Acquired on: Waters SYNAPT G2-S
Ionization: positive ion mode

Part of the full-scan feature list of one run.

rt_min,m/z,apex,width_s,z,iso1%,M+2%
11.33,251.021,9.8e2,7,-,-,-
11.35,758.205,1.4e3,10,-,-,-
11.35,92.999,9.5e2,5,-,-,-
11.36,160.046,4.0e3,332,-,-,-
11.36,349.106,1.2e3,68,-,-,-
11.56,236.058,1.9e3,13,-,-,-
11.59,759.206,1.1e3,18,-,-,-
11.60,261.055,2.7e3,109,-,-,-
11.62,119.014,1.0e3,21,-,-,-
11.63,161.042,1.5e3,5,-,-,-
11.63,335.091,7.1e3,195,-,-,-
11.69,263.100,9.6e2,5,-,-,-
11.76,337.088,9.2e2,2,-,-,-
11.78,129.034,1.0e3,28,-,-,-
11.79,324.188,9.6e2,8,-,-,-
11.80,349.107,1.0e3,4,-,-,-
11.90,191.069,1.9e3,80,-,-,-
11.90,159.044,3.8e4,423,-,-,-
11.90,115.019,1.3e3,18,1,9,-
11.91,135.008,6.3e3,285,-,-,-
12.30,161.041,1.5e3,13,-,-,-
12.31,236.058,9.3e2,20,-,-,-
12.31,113.003,1.0e3,8,-,-,-
12.51,115.019,1.3e3,11,-,-,-
12.52,141.034,1.4e3,11,-,-,-
12.56,263.100,1.1e3,27,-,-,-
12.58,758.204,1.0e3,15,1,74,-
12.74,336.092,1.5e3,38,-,-,-
12.95,131.014,3.6e3,220,-,-,-
13.12,161.042,9.8e2,2,-,-,-
13.25,113.003,9.7e2,9,-,-,-
13.41,103.019,9.8e2,8,-,-,-
13.42,336.093,1.4e3,16,1,23,-
13.43,161.041,1.2e3,10,-,-,-
13.48,78.984,2.8e3,180,-,-,-
13.61,113.003,9.2e2,14,-,-,-
13.88,161.041,1.4e3,10,-,-,-
13.92,346.171,9.7e2,9,-,-,-
13.96,251.030,9.6e2,13,-,-,-
14.07,249.071,1.0e3,5,-,-,-
14.15,346.172,1.2e3,8,1,11,-
14.36,261.055,1.8e3,48,-,-,-
14.38,116.998,3.1e3,439,-,-,-
14.79,336.092,1.4e3,4,-,-,-
14.79,177.054,3.3e3,267,-,-,-
15.06,161.041,1.4e3,28,-,-,-
15.14,336.092,1.2e3,16,-,-,-
15.17,237.020,2.2e3,371,-,-,-
15.17,191.069,1.7e3,60,-,-,-
15.22,336.092,1.1e3,11,-,-,-
15.27,115.019,1.3e3,21,-,-,-
15.47,336.092,1.3e3,17,1,25,-
15.51,361.087,1.1e3,5,1,17,-
15.72,514.523,9.4e2,19,1,27,-
15.74,686.185,1.5e3,6,-,-,-
15.82,760.207,1.1e3,5,-,-,-
15.82,149.024,1.7e3,49,-,-,-
15.89,686.186,3.7e3,16,-,-,-
15.91,497.048,1.1e3,17,-,-,-
15.94,687.186,1.7e3,15,-,-,-
15.95,685.188,4.4e3,18,-,-,-
16.06,758.204,1.3e4,16,-,-,-
16.07,446.044,9.9e2,21,-,-,-
16.07,836.220,9.8e2,4,-,-,-
16.08,760.203,7.8e3,17,-,-,-
16.10,759.205,9.4e3,16,-,-,-
16.11,761.203,3.6e3,14,1,46,22
16.24,873.245,2.6e3,14,-,-,-
16.24,875.245,1.7e3,16,1,46,-
16.24,836.218,2.5e3,15,1,35,17
16.26,874.248,2.2e3,15,-,-,-
16.26,876.247,9.2e2,8,-,-,-
16.27,832.221,1.4e4,17,1,78,65
16.27,948.262,1.8e3,6,-,-,-
16.27,550.616,9.5e2,21,-,-,-
16.32,950.262,1.1e3,9,-,-,-
16.39,948.265,3.3e3,16,-,-,-
16.40,949.263,3.5e3,13,1,51,-
16.41,1056.277,1.5e3,3,-,-,-
16.42,906.238,1.6e4,17,1,89,79
16.42,951.262,1.1e3,9,1,39,-
16.45,947.263,4.1e3,17,-,-,-
16.57,982.254,1.6e4,20,1,54,30
16.57,1022.282,3.8e3,20,1,100,-
16.62,980.255,1.9e4,20,1,92,-
16.62,1021.281,4.0e3,22,-,-,-
16.62,1024.281,2.4e3,20,1,42,-
16.62,985.252,2.0e3,17,-,-,-
16.76,1057.272,1.1e4,19,-,-,-
16.78,1095.297,4.3e3,15,-,-,-
16.78,536.152,1.2e3,27,-,-,-
16.79,1054.273,1.6e4,19,1,102,100
16.79,1058.270,5.4e3,21,1,43,-
16.81,1172.312,1.4e3,4,-,-,-
16.81,1098.297,2.9e3,12,1,64,32
16.84,1096.298,5.3e3,18,1,88,-
16.94,1169.312,2.4e3,3,-,-,-
16.97,1059.277,9.5e2,3,-,-,-
16.99,1173.306,1.1e3,7,1,65,-
17.01,761.212,9.5e2,10,-,-,-
17.04,1128.290,8.7e3,33,1,110,-
17.19,1097.306,1.1e3,4,-,-,-
17.20,1169.316,3.5e3,19,1,110,-
17.21,448.041,1.1e3,38,-,-,-
17.21,983.256,1.1e3,23,1,34,-
17.21,1057.274,1.5e3,8,-,-,-
17.26,538.152,9.6e2,10,-,-,-
17.26,947.269,1.2e3,4,-,-,-
17.29,1056.277,1.6e3,5,-,-,-
17.38,1133.287,1.1e3,7,-,-,-
17.39,835.225,9.6e2,5,-,-,-
17.42,613.171,9.3e2,5,-,-,-
17.43,1172.315,1.5e3,10,-,-,-
17.43,537.154,9.6e2,5,-,-,-
17.49,214.248,1.1e3,26,-,-,-
17.49,486.493,1.1e3,19,-,-,-
17.49,1022.290,9.3e2,4,-,-,-
17.49,982.255,2.0e3,47,1,29,-
17.49,874.253,1.0e3,2,-,-,-
17.50,499.046,2.1e3,42,-,-,-
17.51,444.047,1.7e3,94,1,12,-
17.63,448.041,1.1e3,26,-,-,-
17.63,1097.298,1.1e3,9,-,-,-
17.64,1022.281,1.4e3,25,-,-,-
17.64,835.227,1.1e3,1,-,-,-
17.66,762.202,9.5e2,5,-,-,-
17.66,1056.281,1.3e3,4,-,-,-
17.71,613.172,9.5e2,8,-,-,-
17.71,1096.299,1.1e3,18,-,-,-
17.71,1169.320,1.1e3,4,-,-,-
17.76,832.221,3.4e3,25,-,-,-
17.76,1057.280,1.0e3,3,-,-,-
17.82,983.259,1.1e3,2,-,-,-
17.83,1097.301,1.2e3,11,-,-,-
17.84,950.260,9.6e2,3,-,-,-
17.85,906.244,1.9e3,3,-,-,-
17.88,160.046,2.0e3,57,-,-,-
17.89,501.043,1.7e3,89,-,-,-
17.89,874.247,1.5e3,7,-,-,-
17.89,983.255,1.3e3,16,-,-,-
17.89,1056.276,1.4e3,4,-,-,-
17.89,1098.298,9.7e2,9,1,31,-
17.89,214.248,9.3e2,29,1,17,-
17.92,980.267,1.0e3,3,-,-,-
17.93,948.265,1.6e3,37,-,-,-
17.93,950.265,1.1e3,5,-,-,-
17.95,1023.281,1.5e3,29,-,-,-
17.95,1054.263,1.1e3,2,-,-,-
17.96,982.262,1.1e3,2,-,-,-
17.97,1024.279,1.2e3,4,-,-,-
18.06,1022.283,1.6e3,16,-,-,-
18.09,762.201,1.0e3,2,-,-,-
18.11,1056.271,1.9e3,30,-,-,-
18.12,1095.306,9.8e2,3,-,-,-
18.14,1056.276,1.8e3,4,-,-,-
18.16,1055.285,9.8e2,3,-,-,-
18.18,907.239,2.2e3,21,-,-,-
18.18,761.209,1.4e3,4,-,-,-
18.23,497.049,1.7e3,132,-,-,-
18.29,762.202,9.7e2,13,-,-,-
18.30,873.247,2.2e3,43,-,-,-
18.31,876.245,9.2e2,16,-,-,-
18.33,1022.282,1.7e3,17,-,-,-
18.39,761.202,1.9e3,25,-,-,-
18.40,982.254,1.9e3,24,-,-,-
18.40,538.151,1.2e3,7,-,-,-
18.42,909.239,1.2e3,4,1,50,-
18.51,1024.281,1.0e3,17,1,62,20
18.52,982.269,9.2e2,4,-,-,-
18.52,1022.286,1.5e3,2,-,-,-
18.52,909.244,9.2e2,3,1,53,-
18.52,214.249,9.2e2,5,-,-,-
18.58,1056.272,1.7e3,84,-,-,-
18.58,983.258,9.6e2,7,-,-,-
18.60,1097.299,1.4e3,10,-,-,-
18.60,1131.293,1.2e3,5,-,-,-
18.60,1128.289,1.2e3,7,-,-,-
18.63,799.231,1.0e3,34,-,-,-
18.65,149.024,1.2e3,6,-,-,-
18.68,538.151,9.3e2,13,-,-,-
18.68,909.237,1.4e3,9,-,-,-
18.69,876.246,9.2e2,11,-,-,-
18.69,334.331,1.2e3,23,-,-,-
18.75,537.154,1.2e3,68,-,-,-
18.76,762.202,9.5e2,51,-,-,-
18.77,446.044,1.9e3,40,-,-,-
18.77,1024.282,9.8e2,5,-,-,-
18.79,446.045,1.2e3,4,-,-,-
18.82,1022.294,1.2e3,6,-,-,-
18.85,448.040,1.2e3,2,-,-,-
18.86,1169.314,1.2e3,1,-,-,-
18.93,1024.275,1.2e3,6,-,-,-
18.93,1171.315,1.1e3,12,-,-,-
18.94,537.154,1.5e3,10,-,-,-
18.94,1098.303,9.7e2,6,1,48,-
19.01,876.246,1.2e3,15,-,-,-
19.02,1057.272,1.1e3,5,-,-,-
19.02,950.268,9.4e2,1,-,-,-
19.03,983.257,1.1e3,7,-,-,-
19.15,1130.289,1.6e3,15,-,-,-
